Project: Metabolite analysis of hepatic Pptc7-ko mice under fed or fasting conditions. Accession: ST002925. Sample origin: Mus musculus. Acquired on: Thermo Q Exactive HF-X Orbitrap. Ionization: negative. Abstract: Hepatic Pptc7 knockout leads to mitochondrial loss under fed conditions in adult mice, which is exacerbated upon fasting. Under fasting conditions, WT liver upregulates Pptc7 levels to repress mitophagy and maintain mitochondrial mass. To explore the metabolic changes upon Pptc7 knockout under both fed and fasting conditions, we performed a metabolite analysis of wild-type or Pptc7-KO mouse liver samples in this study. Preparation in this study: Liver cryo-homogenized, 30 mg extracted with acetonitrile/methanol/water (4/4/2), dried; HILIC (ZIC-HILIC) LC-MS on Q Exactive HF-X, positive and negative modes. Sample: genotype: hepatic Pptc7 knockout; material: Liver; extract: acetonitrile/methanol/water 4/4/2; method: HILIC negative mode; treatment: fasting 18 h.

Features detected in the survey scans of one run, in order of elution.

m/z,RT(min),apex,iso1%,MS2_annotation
73.0284,2.23,6.7e6,-,
310.9019,2.24,4.2e7,-,
292.8914,2.24,3.3e7,-,
255.2327,2.24,1.9e7,17,
172.0971,2.24,1.9e7,10,
283.2640,2.24,1.2e7,21,
370.8684,2.24,9.8e6,26,
311.9014,2.24,8.7e6,-,
234.9212,2.24,8.5e6,-,
293.8908,2.24,6.8e6,-,
312.8984,2.24,5.9e6,-,
99.0077,2.25,1.0e7,-,
131.0340,2.25,6.4e6,5,
232.9243,2.26,8.3e7,-,
172.9571,2.26,4.4e7,-,
292.9457,2.26,1.6e7,-,
404.0333,2.26,1.4e7,18,
233.9238,2.26,1.3e7,12,
154.9465,2.29,7.8e6,-,
434.8610,2.29,6.1e6,27,
314.9277,2.35,7.5e6,-,
232.9786,2.37,6.7e6,-,
134.0463,2.41,8.9e7,6,
195.0867,2.42,2.1e7,8,
326.1104,2.43,4.3e7,13,
266.0893,2.43,1.3e7,-,
208.0643,2.44,1.8e7,7,
329.0849,2.53,1.4e7,-,
302.0660,2.53,8.9e6,-,
117.0547,2.67,4.6e7,-,
122.9748,2.67,8.6e6,3,C2H3O4S-
163.0174,2.75,5.8e6,6,C4H7N2O3S-
103.0027,2.86,5.7e6,3,
75.0077,2.87,7.1e6,-,
512.2688,2.96,5.4e7,29,
254.9814,3.04,1.3e7,6,C6H7O9S-
135.0303,3.19,1.8e8,-,C5H3N4O-
293.0516,3.19,6.5e6,10,
92.0244,3.21,5.0e6,6,
136.0336,3.23,9.8e6,3,
379.1006,3.25,1.5e7,16,
306.0578,3.27,4.6e7,10,
208.0280,3.28,5.5e6,7,
243.0620,3.33,1.0e8,10,
325.0651,3.33,8.9e6,-,
303.0832,3.33,7.8e6,12,
381.0062,3.33,6.2e6,-,
110.0237,3.33,5.6e6,-,
487.1316,3.33,5.0e6,20,
87.0077,3.40,1.5e7,4,
140.9855,3.53,5.6e6,-,
115.0390,3.54,5.4e6,-,
140.9854,3.66,1.2e7,3,
515.2874,3.74,8.2e6,14,
214.0212,4.05,5.4e6,-,
151.0252,4.05,2.3e8,6,C5H3N4O2-
325.0413,4.05,1.4e7,10,
172.0971,4.23,6.1e6,-,
514.2843,4.31,2.9e7,-,
94.9797,4.32,7.7e6,-,
229.0689,4.49,1.4e7,-,
188.0169,4.49,1.1e7,5,
103.0390,4.50,2.6e8,-,
104.0423,4.53,1.2e7,-,
185.0424,4.54,1.1e7,-,C6H10NaO5-
295.0668,4.69,8.0e6,-,
270.9458,4.76,1.1e7,7,
80.9158,4.76,6.5e7,-,
78.9178,4.76,5.9e7,-,
173.0083,4.87,8.6e6,-,
142.9976,4.88,1.8e7,-,C5H3O5-
129.0183,4.92,5.2e6,6,C5H5O4-
166.0171,5.28,1.5e8,4,C4H8NO4S-
223.0819,5.28,1.7e7,-,C8H15O7-
168.0327,6.09,1.2e7,4,
514.2843,6.17,4.8e7,30,
788.5238,6.35,9.3e6,48,PE 40:7; C45H76NO8P [M-H]-
790.5387,6.42,7.8e6,47,PE 40:6; C45H78NO8P [M-H]-
764.5207,6.46,1.2e7,37,
766.5393,6.46,1.7e7,-,
767.5427,6.50,8.1e6,-,
762.5085,6.55,4.8e7,46,PE 38:6; C43H74NO8P [M-H]-
738.5082,6.63,1.7e7,44,PE 36:4; C41H74NO8P [M-H]-
208.0643,6.63,1.3e7,8,
740.5236,6.72,1.1e7,45,PE 36:3; C41H76NO8P [M-H]-
742.5388,6.76,7.2e6,44,
178.0171,6.80,5.5e6,-,C5H8NO4S-
714.5080,6.83,1.8e7,43,PE 34:2; C39H74NO8P [M-H]-
155.0008,6.86,4.7e7,-,
310.9019,6.86,1.5e7,-,
146.9650,6.87,5.6e7,0,
254.0151,6.87,3.9e7,7,
143.9905,6.90,8.3e6,2,
172.9571,6.98,3.7e7,-,
154.9465,6.98,6.4e6,-,
232.9786,6.98,6.2e6,-,
883.5343,6.99,5.6e6,51,PI 38:5; C47H81O13P [M-H]-
170.9960,7.02,5.0e6,-,C3H7O6S-
885.5505,7.03,7.5e7,52,
866.5872,7.04,6.3e6,34,
